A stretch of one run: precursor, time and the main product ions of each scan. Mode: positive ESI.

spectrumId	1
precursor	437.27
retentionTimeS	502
mz|Height
291.176|3
293.263|3
305.302|4
309.340|3
319.318|3
321.370|3
323.385|3
331.291|2
333.283|6
335.345|4
337.336|3
347.233|3
349.159|8
357.343|3
359.406|2
361.348|5
363.181|13
364.227|2
365.270|2
373.263|4
375.254|10
377.276|23
378.396|3
379.361|5
387.329|7
391.241|7
393.280|21
401.375|6
405.203|100
406.247|5
407.232|3
409.400|4
418.650|6
419.282|59
420.235|7
428.112|2
END

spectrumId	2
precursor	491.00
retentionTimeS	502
mz|Height
333.212|4
347.321|6
359.300|4
363.345|7
373.421|6
375.352|5
385.207|6
387.390|12
389.186|8
401.315|5
402.249|7
403.239|11
405.379|4
414.312|5
415.266|12
416.291|10
417.307|15
428.416|8
429.243|18
430.277|14
431.274|30
433.459|6
440.279|5
441.278|6
444.293|5
445.422|7
446.296|17
447.275|49
454.457|10
455.285|8
458.335|72
459.281|100
461.296|6
463.336|6
472.364|63
473.349|78
END

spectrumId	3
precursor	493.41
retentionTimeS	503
mz|Height
305.323|4
333.324|2
335.266|3
347.163|6
357.358|2
359.127|2
365.316|4
373.338|2
375.355|5
377.227|2
379.304|3
385.309|3
387.216|3
389.317|6
391.335|6
403.393|5
405.211|8
417.300|8
419.357|26
421.361|3
429.401|4
431.313|15
433.305|38
434.209|3
435.291|4
443.186|3
447.396|7
449.283|32
457.335|4
461.284|100
462.260|4
463.348|7
465.360|7
475.244|63
476.259|4
478.374|3
END

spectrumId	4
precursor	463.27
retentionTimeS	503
mz|Height
263.040|3
277.256|2
287.202|2
291.193|2
303.303|4
317.209|2
319.337|4
329.352|3
331.254|3
335.279|7
343.360|3
345.138|4
347.338|5
359.278|7
361.343|3
363.098|2
372.977|2
375.351|9
377.162|6
387.352|8
389.194|18
399.187|5
401.305|15
403.294|27
405.430|5
413.399|3
417.334|6
418.713|5
419.384|35
427.255|6
431.334|100
433.431|7
435.241|6
445.333|64
446.337|6
454.240|2
END

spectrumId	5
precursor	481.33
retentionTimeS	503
mz|Height
293.236|3
307.224|3
333.329|3
337.365|3
349.300|5
351.341|3
353.316|5
363.276|4
365.062|6
375.319|3
377.183|5
379.283|8
381.253|3
389.275|3
391.125|4
393.186|11
403.207|3
405.283|5
407.278|21
417.310|7
419.233|14
420.459|3
421.267|35
422.291|3
431.328|7
435.211|6
437.294|25
438.219|3
445.155|6
449.271|100
450.324|6
451.371|6
453.324|5
463.249|54
464.358|6
472.093|3
END

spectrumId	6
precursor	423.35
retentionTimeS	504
mz|Height
230.956|6
245.272|6
262.752|5
279.242|7
294.008|5
307.084|8
319.261|10
321.194|10
332.137|5
333.378|7
334.376|8
335.261|9
337.169|6
345.031|5
347.368|8
349.324|23
350.229|15
359.199|9
361.226|22
363.161|53
364.274|21
365.213|7
367.452|5
373.206|13
377.338|15
378.255|9
379.268|24
380.391|9
387.342|7
388.373|10
391.291|100
392.305|43
395.294|6
396.373|4
405.261|75
406.284|42
END

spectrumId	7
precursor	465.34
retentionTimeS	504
mz|Height
263.104|5
265.065|3
319.373|5
333.363|6
335.240|5
337.287|6
345.137|3
347.065|3
349.294|4
351.344|3
359.361|4
361.272|8
363.344|10
371.220|3
373.337|4
375.343|5
377.281|9
379.162|3
387.316|3
389.320|9
391.306|32
393.289|3
401.187|5
403.288|17
405.262|49
407.250|8
415.207|6
419.249|9
421.376|41
429.215|9
433.253|100
434.254|3
435.444|8
437.261|7
447.370|70
448.410|3
END

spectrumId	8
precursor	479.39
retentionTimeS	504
mz|Height
305.291|3
319.216|3
333.360|4
335.221|2
337.206|3
347.259|3
349.229|3
351.323|5
361.350|3
365.289|3
373.312|4
375.280|5
377.354|5
389.380|3
391.289|9
393.355|3
403.235|8
405.336|16
406.410|3
415.259|5
417.227|12
418.233|3
419.278|32
420.307|4
421.434|5
429.334|4
433.257|4
435.338|35
436.301|3
443.348|7
447.304|100
448.366|6
449.411|5
451.382|4
461.300|59
462.215|7
END

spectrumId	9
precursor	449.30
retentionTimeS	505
mz|Height
291.203|4
301.172|3
303.102|3
305.254|3
317.096|6
319.235|5
321.258|7
333.337|4
343.409|4
345.315|4
347.268|6
357.061|3
359.314|3
361.358|6
371.304|3
373.306|7
375.295|18
376.234|4
377.315|3
385.236|7
387.236|10
389.135|25
390.323|6
391.388|4
399.232|7
403.259|6
405.240|35
406.302|5
413.262|13
417.225|100
418.295|16
419.370|7
421.350|6
422.266|3
431.271|66
432.325|12
END

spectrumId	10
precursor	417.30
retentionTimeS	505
mz|Height
245.108|3
261.178|5
271.052|3
301.252|3
305.132|4
313.241|5
315.251|3
317.327|3
327.284|3
329.262|8
330.381|3
337.281|6
339.214|4
341.290|5
343.256|10
344.256|3
345.245|5
353.299|6
355.295|11
357.198|18
358.142|9
359.282|9
367.249|8
371.302|9
373.200|33
374.295|4
375.265|3
381.269|14
385.231|100
386.217|12
387.273|6
389.289|7
399.199|64
400.277|17
401.477|4
408.125|3
END

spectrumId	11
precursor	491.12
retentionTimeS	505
mz|Height
290.979|4
357.307|3
359.232|6
361.278|4
363.257|9
371.259|3
373.370|3
375.224|3
385.452|3
387.396|6
389.323|5
391.453|4
401.275|4
403.343|9
415.316|8
416.333|6
417.406|16
426.302|3
427.294|3
429.426|16
430.383|6
431.306|23
433.409|4
441.310|7
445.357|7
446.303|6
447.420|38
454.265|4
455.271|9
458.269|26
459.275|100
461.318|11
463.340|5
472.376|36
473.401|68
474.427|5
END

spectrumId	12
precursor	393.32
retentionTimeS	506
mz|Height
137.987|5
222.266|3
233.154|5
235.255|3
249.101|8
259.245|4
275.337|4
287.341|4
289.207|7
291.072|3
304.281|5
305.206|8
312.319|4
317.327|8
319.206|16
320.342|7
329.262|8
331.387|13
333.332|25
334.309|14
335.247|3
343.152|7
343.967|3
347.262|13
349.360|27
350.339|9
351.134|6
357.335|7
358.277|4
361.208|100
362.227|35
363.273|8
364.414|4
365.287|8
375.222|75
376.310|45
END

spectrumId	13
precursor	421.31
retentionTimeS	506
mz|Height
229.066|5
235.275|4
249.138|5
251.285|5
265.081|5
276.225|4
291.281|5
305.148|4
317.262|7
319.259|7
320.708|4
333.313|8
335.224|4
343.147|4
344.322|4
345.265|8
347.212|15
348.290|6
359.336|19
360.331|5
361.157|24
362.285|13
371.265|6
375.207|7
377.368|21
378.368|9
385.264|5
386.356|5
389.255|100
390.347|33
392.280|6
393.329|9
403.237|67
404.333|32
412.449|4
421.306|4
END

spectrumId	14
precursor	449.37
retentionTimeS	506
mz|Height
231.246|5
249.253|5
261.255|3
289.221|5
303.187|7
316.328|4
321.293|5
333.294|4
334.268|3
335.124|5
345.223|9
347.243|7
359.325|5
361.137|16
363.262|4
373.298|13
375.312|26
376.274|6
377.390|7
387.405|18
388.257|5
389.361|41
390.371|9
391.270|6
399.212|7
403.372|6
404.364|7
405.284|29
406.329|8
413.449|4
417.329|100
418.270|21
419.428|7
421.309|5
431.273|74
432.323|15
END

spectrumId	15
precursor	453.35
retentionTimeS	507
mz|Height
209.250|4
228.223|3
307.307|2
309.262|2
319.167|1
321.230|2
322.368|17
323.235|1
340.387|3
347.235|2
349.276|2
351.286|2
363.073|2
365.223|3
375.392|2
377.294|2
379.281|7
380.274|2
389.180|3
391.274|5
392.346|2
393.272|12
394.197|4
395.219|2
403.300|3
407.168|4
409.226|14
410.305|2
417.327|4
418.393|2
421.221|45
422.303|7
423.315|2
425.329|3
435.383|100
436.323|6
END

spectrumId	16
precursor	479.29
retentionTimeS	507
mz|Height
321.290|5
335.297|4
337.205|4
344.413|3
347.307|4
349.281|3
351.412|7
359.213|3
361.217|4
375.348|7
377.222|4
379.333|3
389.246|3
390.204|3
391.326|8
393.258|4
403.272|13
405.274|16
406.329|8
407.396|4
414.961|5
417.272|18
418.439|5
419.397|34
420.294|8
421.387|3
429.283|5
433.245|10
435.298|34
443.203|8
447.252|100
448.265|18
449.144|4
451.140|6
461.221|56
462.451|14
END

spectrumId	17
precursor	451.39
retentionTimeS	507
mz|Height
289.154|3
293.297|3
305.254|5
307.275|4
317.140|5
319.366|7
320.335|4
323.158|6
337.237|4
347.244|7
348.147|5
349.168|8
360.199|6
363.338|7
373.197|4
375.203|8
377.339|21
378.356|9
379.236|5
387.292|6
389.208|14
391.347|36
392.279|15
393.393|5
401.087|6
405.277|8
406.445|7
407.302|24
408.226|7
415.235|4
416.266|4
419.213|100
420.317|30
421.371|10
433.309|68
434.248|31
END

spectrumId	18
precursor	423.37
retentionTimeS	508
mz|Height
263.189|3
295.344|4
307.297|3
319.327|5
321.251|3
333.344|3
335.229|8
336.337|4
337.331|3
338.334|2
345.288|3
347.320|7
349.234|13
350.201|5
359.179|8
361.240|10
363.244|25
364.274|6
365.200|3
373.190|9
374.149|2
377.259|7
378.251|3
379.322|22
380.375|6
381.345|3
387.313|10
388.374|4
391.206|100
392.263|24
393.324|3
394.322|3
395.324|8
405.256|54
406.359|20
414.726|3
END

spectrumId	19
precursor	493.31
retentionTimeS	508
mz|Height
303.362|3
307.301|3
321.265|2
333.186|3
335.261|5
345.212|2
347.260|4
361.281|5
363.303|4
365.338|8
375.355|4
387.278|3
389.317|6
391.402|7
393.362|4
403.369|4
405.327|9
407.404|2
417.268|9
419.346|20
429.188|4
431.336|17
433.373|25
434.476|3
435.332|3
443.382|3
447.389|5
449.308|40
457.320|8
460.176|3
461.318|100
463.265|8
465.344|6
475.293|59
476.254|4
484.046|2
END

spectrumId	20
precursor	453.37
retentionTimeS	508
mz|Height
209.206|4
228.240|4
295.226|4
307.170|4
310.745|3
321.683|4
322.367|16
340.304|5
341.343|3
349.251|7
350.384|3
351.402|3
353.107|3
365.375|3
366.260|3
367.382|3
377.207|5
379.208|14
380.275|9
391.392|6
392.282|8
393.202|23
394.270|9
408.423|7
409.283|14
410.323|8
417.299|6
418.337|6
421.361|58
422.333|28
423.406|4
424.469|7
425.363|6
426.362|4
435.421|100
436.215|23
END

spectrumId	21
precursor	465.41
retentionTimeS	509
mz|Height
289.179|3
293.140|3
309.158|3
319.348|6
321.296|4
323.146|3
333.154|4
335.180|5
337.189|7
347.146|3
349.311|3
351.168|3
359.350|3
361.329|7
363.262|6
365.380|3
373.255|4
377.342|10
379.323|3
389.366|10
391.364|22
401.257|4
403.332|16
405.239|39
407.309|6
415.303|7
419.270|7
421.226|42
422.300|3
429.238|8
433.341|100
434.272|6
435.410|5
437.327|8
447.292|65
448.432|4
END

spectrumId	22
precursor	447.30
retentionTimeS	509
mz|Height
302.301|3
315.189|3
319.262|5
329.230|3
331.305|3
343.207|3
345.324|5
355.218|3
358.429|3
359.362|8
361.303|4
365.312|3
369.170|3
371.208|8
373.291|10
374.350|5
383.297|7
385.323|7
387.229|21
388.262|8
389.343|5
397.170|5
401.197|7
402.211|3
403.291|36
404.383|4
405.433|3
409.184|3
411.400|10
415.261|100
416.292|19
417.341|4
419.331|5
429.249|74
430.368|19
438.228|3
END

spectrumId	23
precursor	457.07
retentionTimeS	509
mz|Height
311.320|5
325.178|6
329.337|9
353.267|6
355.320|7
365.282|6
367.225|6
369.316|7
380.415|5
381.306|6
382.365|11
383.247|18
384.250|5
392.252|5
393.293|8
394.398|6
395.298|9
396.301|17
397.256|27
399.212|5
406.337|6
407.340|12
411.306|10
412.307|14
413.333|30
420.475|17
421.314|21
423.653|5
424.280|69
425.290|100
427.283|7
429.297|6
438.316|72
439.283|95
440.201|9
440.917|6
END

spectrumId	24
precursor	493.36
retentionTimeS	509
mz|Height
309.289|2
333.213|3
335.336|3
347.310|6
351.126|2
359.267|2
361.338|6
365.297|5
373.428|2
375.269|4
377.298|3
387.402|3
389.238|4
391.279|4
393.216|4
401.252|4
403.249|3
405.232|10
407.311|3
417.263|8
419.275|18
429.226|4
431.307|13
433.267|27
435.314|4
443.349|6
447.299|7
449.307|27
455.118|3
457.291|5
461.214|100
462.456|4
463.409|5
465.326|5
475.246|59
476.228|3
END

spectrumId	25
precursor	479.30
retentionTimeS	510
mz|Height
305.205|2
319.124|3
321.225|4
323.218|3
325.144|2
329.243|2
333.324|3
347.257|3
349.233|4
351.295|7
361.272|3
365.307|2
373.372|3
375.349|8
377.203|6
389.236|5
391.249|11
393.262|3
401.169|3
403.278|7
405.209|21
407.306|2
415.300|5
417.323|14
419.351|30
421.239|5
429.260|7
433.277|5
435.196|32
441.279|4
443.351|6
447.245|100
448.379|3
449.331|5
451.413|7
461.294|63
END

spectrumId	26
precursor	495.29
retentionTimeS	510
mz|Height
307.081|4
321.347|4
335.143|4
347.229|3
349.090|4
363.138|7
365.260|5
375.320|3
379.310|4
391.247|6
393.303|4
403.243|4
405.363|5
407.316|10
417.215|4
419.255|9
421.243|24
431.340|4
432.765|4
433.400|12
435.340|50
436.466|4
437.304|4
445.144|5
449.331|3
451.285|33
452.246|3
459.205|9
463.239|100
464.419|7
467.382|5
476.679|17
477.304|45
478.236|5
479.732|3
480.440|4
END

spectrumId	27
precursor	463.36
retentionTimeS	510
mz|Height
259.243|2
289.127|3
291.240|2
301.218|3
303.272|2
317.246|6
321.178|2
331.370|5
333.306|4
335.224|6
343.198|2
345.260|4
357.240|2
359.288|4
361.330|5
373.349|3
375.286|8
383.261|3
387.268|11
389.130|17
399.315|3
401.267|18
403.115|28
404.239|2
405.347|4
413.195|4
417.382|6
419.343|36
425.362|3
427.331|9
431.261|100
432.372|3
433.360|6
435.174|6
445.272|60
446.317|7
END

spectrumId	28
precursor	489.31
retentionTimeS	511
mz|Height
299.189|6
307.231|5
327.210|6
347.229|4
359.285|5
361.278|6
385.165|7
386.753|5
397.346|5
399.446|6
400.294|5
401.322|9
403.256|4
413.227|6
415.343|28
419.342|4
425.341|5
427.302|25
429.340|31
430.245|5
431.416|6
439.295|7
443.187|12
445.245|52
446.385|10
451.382|6
453.269|14
456.296|4
457.288|100
458.333|12
459.342|9
461.341|16
470.421|5
471.321|78
472.289|9
479.984|4
END

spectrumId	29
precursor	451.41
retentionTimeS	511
mz|Height
279.242|5
291.265|4
305.235|3
307.213|5
308.963|5
319.270|6
323.342|11
331.399|5
333.167|4
346.413|3
347.322|8
349.281|7
351.297|4
353.216|3
363.257|7
365.234|4
375.247|8
377.315|26
378.380|7
379.295|4
389.235|13
391.162|46
392.324|8
393.184|7
401.242|9
405.316|5
406.671|5
407.415|30
408.410|5
415.223|6
419.253|100
420.325|23
421.314|5
423.212|5
433.319|64
434.381|14
END

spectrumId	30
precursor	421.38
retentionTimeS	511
mz|Height
230.899|3
247.115|5
249.126|4
263.166|4
275.270|4
277.265|4
289.153|7
291.291|5
293.302|5
303.311|3
307.380|3
317.220|6
319.272|4
321.338|10
328.906|4
333.315|9
343.171|3
345.327|9
347.359|18
351.381|3
357.396|4
359.234|18
360.378|4
361.297|35
362.263|6
365.276|5
371.389|2
375.191|7
377.206|35
385.392|5
389.220|100
390.222|16
391.396|9
393.293|10
403.260|63
404.321|9
END

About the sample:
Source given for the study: uncultured eukaryote
Mass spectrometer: LTQ XL
Preparation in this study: Seawater dissolved organic matter extracted on PPL resin, eluted with methanol; LTQ XL mass spectrometry.
Setting: pier seawater
Method: LTQ XL
Extract: PPL resin solid-phase extraction, methanol eluate
Material: marine dissolved organic matter from seawater
Title: SIO Pierwater Marine DOM extract by PPL Resin
Tags: Marine DOM
